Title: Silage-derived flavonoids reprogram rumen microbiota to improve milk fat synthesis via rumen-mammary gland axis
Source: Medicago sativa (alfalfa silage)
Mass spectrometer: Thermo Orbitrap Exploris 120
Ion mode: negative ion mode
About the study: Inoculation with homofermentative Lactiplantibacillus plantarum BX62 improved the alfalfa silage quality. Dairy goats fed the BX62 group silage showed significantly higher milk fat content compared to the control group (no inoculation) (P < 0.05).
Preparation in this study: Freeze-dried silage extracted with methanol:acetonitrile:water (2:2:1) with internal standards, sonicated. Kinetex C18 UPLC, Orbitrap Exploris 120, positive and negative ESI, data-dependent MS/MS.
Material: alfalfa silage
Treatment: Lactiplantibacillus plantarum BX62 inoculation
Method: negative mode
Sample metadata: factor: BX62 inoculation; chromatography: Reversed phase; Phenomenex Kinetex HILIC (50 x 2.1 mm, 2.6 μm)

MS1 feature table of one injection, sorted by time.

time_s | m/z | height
154 | 602.1977 | 1.5e6
154 | 331.1749 | 1.1e6
154 | 537.2534 | 3.6e6
154 | 774.3163 | 2.1e6
154 | 271.1077 | 1.7e6
154 | 627.2847 | 1.7e6
154 | 465.2323 | 1.0e6
155 | 365.1335 | 6.5e6
155 | 669.3313 | 3.3e6
155 | 531.2065 | 3.3e6
155 | 451.1807 | 3.2e6
155 | 788.3320 | 3.0e6
155 | 259.1538 | 2.7e6
155 | 510.1500 | 2.2e6
155 | 439.1589 | 1.8e6
155 | 616.2127 | 1.7e6
155 | 278.0658 | 1.6e6
155 | 779.3789 | 1.0e6
155 | 473.2586 | 3.3e6
155 | 136.0398 | 1.8e6
155 | 261.1233 | 1.2e6
155 | 295.0449 | 1.2e6
155 | 514.1803 | 1.0e6
156 | 473.1292 | 2.1e6
156 | 304.1752 | 9.9e5
156 | 492.1974 | 3.4e6
156 | 361.1027 | 1.4e6
156 | 246.0973 | 1.3e6
156 | 131.0640 | 1.3e6
156 | 197.1287 | 1.2e6
157 | 287.1488 | 5.2e6
157 | 251.0552 | 4.4e6
157 | 297.1332 | 4.0e6
157 | 478.1816 | 2.3e6
157 | 696.2586 | 1.7e6
157 | 267.0863 | 1.7e6
157 | 131.0773 | 1.6e6
157 | 133.0749 | 1.1e6
157 | 195.0655 | 5.2e6
157 | 277.1547 | 3.6e6
